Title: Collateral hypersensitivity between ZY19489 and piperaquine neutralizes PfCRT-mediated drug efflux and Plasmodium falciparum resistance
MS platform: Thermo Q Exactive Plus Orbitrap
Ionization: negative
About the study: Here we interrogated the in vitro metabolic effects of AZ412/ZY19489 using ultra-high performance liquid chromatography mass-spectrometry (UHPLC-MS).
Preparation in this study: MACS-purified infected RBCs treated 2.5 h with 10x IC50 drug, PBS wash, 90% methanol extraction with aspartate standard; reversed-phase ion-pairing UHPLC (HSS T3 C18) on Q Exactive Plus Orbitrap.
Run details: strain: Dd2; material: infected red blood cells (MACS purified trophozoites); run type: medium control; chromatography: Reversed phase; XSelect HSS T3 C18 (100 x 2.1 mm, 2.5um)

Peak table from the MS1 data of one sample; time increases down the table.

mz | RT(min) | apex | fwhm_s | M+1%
147.045 | 6.46 | 1.0e5 | 7 | -
272.155 | 6.46 | 9.8e4 | 63 | -
274.152 | 6.46 | 7.3e4 | 64 | -
92.928 | 6.47 | 3.1e5 | 34 | -
94.925 | 6.47 | 2.2e5 | 34 | -
216.093 | 6.47 | 1.3e5 | 46 | -
218.090 | 6.47 | 9.4e4 | 43 | -
144.870 | 6.48 | 1.3e5 | 46 | -
146.867 | 6.48 | 1.2e5 | 46 | -
223.849 | 6.59 | 1.1e5 | 16 | -
259.816 | 6.59 | 7.6e4 | 20 | -
257.819 | 6.68 | 2.1e5 | 20 | -
255.822 | 6.71 | 2.0e5 | 21 | -
141.017 | 6.73 | 4.3e5 | 28 | 5
204.092 | 6.82 | 2.6e5 | 49 | 11
160.935 | 6.89 | 1.8e5 | 13 | -
116.928 | 6.90 | 5.1e5 | 79 | -
217.003 | 6.90 | 1.4e5 | 27 | -
156.925 | 6.91 | 1.6e5 | 6 | -
206.870 | 6.91 | 1.1e5 | 4 | -
190.905 | 6.91 | 6.7e4 | 5 | -
208.867 | 6.91 | 6.4e4 | 4 | -
154.928 | 6.92 | 5.1e5 | 5 | -
268.870 | 6.93 | 6.9e4 | 4 | -
216.928 | 6.94 | 4.5e5 | 4 | -
252.905 | 6.94 | 1.1e5 | 4 | -
314.905 | 6.95 | 4.6e5 | 5 | -
153.868 | 6.96 | 1.5e5 | 10 | -
98.974 | 6.97 | 3.2e5 | 3 | -
155.866 | 6.98 | 9.3e4 | 9 | -
157.087 | 6.99 | 4.1e5 | 6 | -
163.061 | 6.99 | 2.2e5 | 346 | -
136.892 | 7.00 | 4.5e5 | 8 | -
141.092 | 7.00 | 3.7e5 | 5 | -
194.917 | 7.00 | 1.0e5 | 4 | -
194.973 | 7.00 | 9.2e4 | 2 | -
98.974 | 7.01 | 5.1e5 | 2 | -
292.914 | 7.01 | 2.2e5 | 6 | -
194.926 | 7.01 | 1.1e5 | 5 | -
194.941 | 7.02 | 2.0e5 | 6 | -
